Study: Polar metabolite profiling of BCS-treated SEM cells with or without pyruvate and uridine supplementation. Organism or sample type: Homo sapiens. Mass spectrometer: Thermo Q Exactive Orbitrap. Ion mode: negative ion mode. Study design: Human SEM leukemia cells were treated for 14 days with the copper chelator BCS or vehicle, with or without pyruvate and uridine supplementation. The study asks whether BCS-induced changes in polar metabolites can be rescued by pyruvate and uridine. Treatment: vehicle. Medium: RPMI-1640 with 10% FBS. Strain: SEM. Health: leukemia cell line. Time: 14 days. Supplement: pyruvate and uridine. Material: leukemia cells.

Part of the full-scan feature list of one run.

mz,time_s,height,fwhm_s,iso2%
91.022,9,2.0e6,11,-
91.022,42,2.0e6,9,-
91.022,69,2.0e6,14,-
91.022,79,2.1e6,19,-
91.022,101,2.2e6,8,-
885.555,105,7.4e6,7,23
339.200,105,6.6e6,7,4
788.549,105,5.2e6,9,14
654.304,105,3.1e6,6,-
883.540,105,1.6e6,9,-
311.169,106,4.3e7,7,4
325.184,106,3.1e7,7,4
297.153,106,2.4e7,8,4
283.264,106,9.0e6,9,-
766.545,106,2.2e6,9,17
735.175,106,1.7e6,7,-
255.233,108,1.2e7,10,2
260.992,111,1.7e6,9,13
379.006,111,3.6e8,9,8
422.996,111,3.5e8,9,8
226.018,111,8.0e7,10,5
153.997,111,5.3e7,10,5
333.014,111,4.7e7,9,10
306.985,111,3.0e7,9,9
350.975,111,2.9e7,9,8
242.013,111,2.3e7,9,5
847.006,111,2.3e7,9,24
152.989,111,7.4e6,10,-
347.034,111,6.1e6,9,5
364.987,111,5.3e6,10,13
454.968,111,5.2e6,9,-
332.006,111,4.3e6,10,-
349.009,111,3.0e6,10,11
169.992,111,2.8e6,13,-
180.012,111,2.0e6,10,-
265.029,111,2.0e6,9,-
276.987,111,1.8e6,9,-
275.979,111,1.5e6,8,-
408.980,112,3.1e6,9,17
820.575,112,2.2e6,19,17
274.002,112,2.1e6,6,-
293.176,113,4.6e6,8,-
374.245,114,3.8e6,10,-
309.171,115,1.9e6,8,-
547.962,115,1.2e7,10,41
157.123,121,1.2e7,7,-
346.051,121,4.0e6,7,4
171.139,121,3.2e6,12,-
302.060,121,2.0e6,7,4
394.965,121,1.5e6,3,6
192.049,124,8.3e6,7,4
333.092,124,5.7e6,7,4
165.041,124,5.0e6,9,9
289.101,124,1.8e6,7,5
143.108,126,6.0e6,10,-
91.022,127,2.1e6,29,-
242.176,132,3.3e7,6,1
129.092,133,6.6e6,7,-
457.053,133,2.4e6,7,7
153.023,135,2.0e6,9,5
228.160,137,4.2e6,4,-
503.981,139,3.7e6,6,9
155.986,139,3.5e7,7,33
129.056,139,9.7e6,6,-
125.988,139,7.4e6,7,34
199.976,139,6.3e6,6,35
236.002,139,5.0e6,4,4
161.036,139,4.9e6,7,-
177.031,139,4.7e6,7,-
192.012,139,3.8e6,6,-
141.983,139,2.9e6,7,32
277.029,139,1.9e6,4,4
279.992,139,1.7e6,5,5
560.993,139,1.6e6,4,-
135.056,140,4.9e7,6,-
115.076,140,8.4e6,6,-
165.067,140,4.0e6,6,-
237.051,140,3.7e6,3,-
121.041,140,3.2e6,6,-
149.036,140,2.1e6,4,-
422.996,140,1.6e6,6,10
461.041,140,1.6e6,4,3
518.050,140,1.6e6,3,-
379.006,140,1.5e6,6,19
91.022,149,2.3e6,6,-
381.981,152,2.6e6,14,-
91.022,159,3.4e6,11,-
170.001,166,1.0e7,14,32
164.989,169,5.6e6,100,-
149.997,169,3.4e6,84,-
94.980,169,2.3e6,8,-
178.992,171,7.4e7,87,-
193.008,171,1.2e7,136,5
147.020,171,3.0e6,85,-
120.999,175,1.0e7,88,-
150.990,177,2.0e6,88,-
148.994,178,4.5e7,92,-
222.982,178,2.1e7,63,-
180.988,178,3.3e6,84,-
94.981,178,1.9e6,5,-
446.971,179,1.6e7,54,-
366.970,179,2.5e6,18,-
91.022,180,2.6e6,6,-
161.989,180,1.7e6,88,-
94.980,184,2.2e6,9,-
121.029,184,1.7e6,27,-
91.022,187,2.2e6,47,-
381.970,196,4.5e6,26,10
410.960,197,2.0e7,16,8
170.009,198,1.7e6,16,-
319.969,199,5.1e6,13,11
124.991,202,2.6e6,15,-
396.998,205,1.8e6,33,-
94.980,205,2.3e6,44,-
124.994,205,2.0e6,10,-
458.909,207,2.1e7,37,16
110.991,207,4.2e6,10,-
365.975,211,8.2e6,31,-
110.991,211,5.7e6,4,-
142.963,214,2.3e6,18,-
426.937,215,1.7e8,51,-
428.933,215,2.2e7,40,-
292.964,215,8.4e6,62,-
338.958,215,4.6e6,51,-
274.984,215,1.8e6,33,-
124.994,217,3.1e6,10,-
429.935,218,3.6e6,33,-
382.947,219,2.1e6,51,-
129.019,220,9.4e6,13,-
427.940,221,3.0e7,42,-
154.963,221,2.3e7,69,-
291.957,221,1.7e6,36,-
111.009,221,1.5e6,13,-
184.961,223,6.5e7,67,-
156.959,223,2.3e6,54,-
170.958,223,1.7e6,53,-
126.968,224,9.2e6,64,-
289.953,226,2.1e6,50,-
395.008,227,2.6e6,7,-
822.913,229,4.2e6,56,-
142.963,229,2.9e6,29,-
228.951,230,9.9e6,50,-
124.994,230,4.9e6,15,-
149.997,230,2.0e6,21,-
98.743,230,1.7e6,12,-
110.991,232,1.7e7,16,-
186.957,232,5.9e6,65,-
185.964,233,4.7e6,63,-
123.999,233,1.5e6,12,-
94.996,234,1.7e6,18,-
155.966,234,1.6e6,63,-
395.035,237,1.8e6,4,-
395.008,241,3.4e6,7,-
394.749,241,1.9e6,10,-
257.995,242,7.5e6,7,-
257.959,243,3.9e6,15,-
257.994,243,5.3e6,19,-
258.089,245,3.5e6,14,-
395.169,245,2.6e6,18,-
123.009,245,2.0e6,45,-
259.970,245,1.7e6,13,-
155.992,249,4.5e6,23,-
151.981,249,4.4e6,32,-
153.988,251,2.0e6,12,-
394.745,253,1.8e6,9,-
257.992,253,7.6e6,7,-
106.996,253,2.3e6,13,-
257.994,255,1.0e7,19,-
258.004,256,3.5e6,23,-
257.963,256,4.4e6,13,-
258.087,256,3.1e6,5,-
205.974,256,1.6e6,22,-
823.915,258,1.5e6,7,-
262.984,259,1.9e6,16,-
257.970,259,8.7e6,25,-
257.999,259,4.7e6,9,-
257.873,259,4.6e6,35,-
138.002,259,2.2e6,66,-
395.174,261,3.5e6,5,-
231.982,262,1.7e7,95,-
382.966,262,3.3e6,7,-
255.233,262,1.6e6,6,-
110.991,264,2.8e7,28,-
140.982,264,1.2e7,34,-
124.994,264,7.5e6,114,-
153.988,264,1.6e6,10,-
258.010,265,6.2e6,42,-
122.991,265,3.9e7,119,-
258.087,265,3.8e6,4,-
106.996,265,3.0e6,20,-
138.968,265,1.8e6,45,-
245.981,267,7.8e6,106,-
257.870,267,4.6e6,18,-
243.986,267,2.3e6,3,-
155.976,267,1.7e6,18,-
189.992,268,1.7e6,13,-
152.985,268,1.6e6,6,-
394.881,269,1.7e6,13,-
87.996,270,3.4e6,32,-
168.984,271,7.5e6,121,-
